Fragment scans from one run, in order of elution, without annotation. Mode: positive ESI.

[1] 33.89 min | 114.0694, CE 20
70.0652	704
114.0665	999

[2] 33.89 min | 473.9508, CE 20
473.9568	999

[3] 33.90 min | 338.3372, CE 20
90.0548	999

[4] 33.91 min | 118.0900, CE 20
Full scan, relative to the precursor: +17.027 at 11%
72.0809	999

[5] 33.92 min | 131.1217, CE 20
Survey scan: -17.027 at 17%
86.0965	999

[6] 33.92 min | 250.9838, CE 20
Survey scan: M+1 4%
196.9649	535
223.9770	783
241.9861	999
250.9868	373

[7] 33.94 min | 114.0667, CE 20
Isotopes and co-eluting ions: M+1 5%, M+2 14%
70.0652	723
114.0667	999

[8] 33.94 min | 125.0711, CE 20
125.0717	999

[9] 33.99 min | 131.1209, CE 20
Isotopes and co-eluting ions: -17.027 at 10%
86.0960	999
131.1197	292

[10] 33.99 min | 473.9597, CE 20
464.9554	819
473.9555	999

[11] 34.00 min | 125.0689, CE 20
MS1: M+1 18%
125.0711	999

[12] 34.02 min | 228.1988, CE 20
81.0702	657
95.0855	999
109.1009	643
175.1484	381

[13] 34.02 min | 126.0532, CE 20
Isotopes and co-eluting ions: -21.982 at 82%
84.0443	999

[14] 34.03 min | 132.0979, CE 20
86.0965	999
89.0710	328

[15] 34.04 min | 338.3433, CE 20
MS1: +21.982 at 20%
90.0556	999
338.3419	850

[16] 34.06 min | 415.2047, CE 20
119.0863	999

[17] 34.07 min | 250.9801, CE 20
196.9661	519
223.9760	999
241.9866	718

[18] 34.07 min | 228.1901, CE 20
81.0691	476
95.0863	999

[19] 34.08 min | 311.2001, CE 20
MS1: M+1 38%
91.0550	999
149.0240	376
311.2006	610

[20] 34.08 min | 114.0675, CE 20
70.0661	509
114.0667	999

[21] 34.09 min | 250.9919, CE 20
196.9662	469
223.9760	904
241.9878	999

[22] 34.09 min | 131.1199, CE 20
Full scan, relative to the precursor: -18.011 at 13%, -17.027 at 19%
86.0970	999
131.1179	305

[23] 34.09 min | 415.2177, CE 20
119.0856	999

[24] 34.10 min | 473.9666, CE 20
464.9580	999

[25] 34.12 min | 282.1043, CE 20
73.0284	694
115.0391	526
282.1021	999

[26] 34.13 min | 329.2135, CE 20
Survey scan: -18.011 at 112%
91.0540	999
329.2097	345

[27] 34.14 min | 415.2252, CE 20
119.0859	999

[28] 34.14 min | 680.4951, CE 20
607.3949	183
608.3955	88
663.4565	999
664.4592	504
665.4699	137

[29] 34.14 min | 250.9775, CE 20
196.9643	500
223.9766	999
241.9861	610

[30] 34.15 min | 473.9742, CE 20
473.9539	999

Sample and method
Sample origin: Homo sapiens
MS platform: Bruker Impact II QqTOF
Sample: method: HILIC; SeQuant ZIC-pHILIC Column; Bruker Impact II QqTOF; material: serum; clinical group: decompensated NAFLD-related cirrhosis; chromatography: HILIC; SeQuant ZIC-pHILIC Column
Title: Cirrhosis-related metabolomics study
Repository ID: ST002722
